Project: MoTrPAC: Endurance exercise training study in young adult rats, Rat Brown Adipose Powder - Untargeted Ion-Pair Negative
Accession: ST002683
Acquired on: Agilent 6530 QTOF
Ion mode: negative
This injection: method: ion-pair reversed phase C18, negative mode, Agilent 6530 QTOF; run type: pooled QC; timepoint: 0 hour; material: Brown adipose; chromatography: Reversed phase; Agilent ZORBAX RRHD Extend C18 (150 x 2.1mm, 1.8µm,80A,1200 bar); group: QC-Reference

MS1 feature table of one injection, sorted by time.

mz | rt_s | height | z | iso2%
407.278 | 834 | 4.5e3 | - | -
391.288 | 834 | 2.8e3 | - | -
1085.052 | 834 | 2.5e3 | - | -
1153.049 | 834 | 2.2e3 | - | -
1087.057 | 834 | 2.2e3 | - | -
1079.047 | 834 | 2.2e3 | - | -
680.022 | 834 | 2.1e3 | - | -
1197.052 | 834 | 2.0e3 | - | -
850.057 | 834 | 2.0e3 | - | -
688.029 | 834 | 2.0e3 | - | -
1131.057 | 834 | 2.0e3 | - | -
1013.038 | 834 | 1.9e3 | - | -
1063.051 | 834 | 1.9e3 | - | -
953.043 | 835 | 5.0e3 | - | -
1117.053 | 835 | 2.3e3 | - | -
738.035 | 835 | 2.3e3 | - | -
1141.051 | 835 | 2.3e3 | - | -
1175.055 | 835 | 2.2e3 | - | -
1181.058 | 835 | 2.2e3 | - | -
1077.049 | 835 | 2.0e3 | - | -
1189.051 | 835 | 1.9e3 | - | -
1041.045 | 835 | 1.9e3 | - | -
833.054 | 835 | 1.9e3 | - | -
869.018 | 838 | 2.2e3 | - | -
765.007 | 838 | 2.0e3 | - | -
854.020 | 839 | 2.0e3 | - | -
391.274 | 841 | 2.6e3 | - | -
910.977 | 841 | 2.6e3 | - | -
1124.169 | 841 | 2.0e3 | - | -
161.907 | 841 | 2.0e3 | - | -
1003.997 | 842 | 2.1e3 | - | -
951.007 | 842 | 2.0e3 | - | -
496.294 | 842 | 1.9e3 | - | -
825.988 | 843 | 2.7e3 | 1 | -
1121.008 | 843 | 2.7e3 | - | -
1006.018 | 843 | 1.9e3 | - | -
1100.996 | 844 | 3.3e3 | - | -
1003.007 | 844 | 2.6e3 | - | -
1023.003 | 844 | 2.5e3 | - | -
1195.023 | 845 | 3.4e3 | - | -
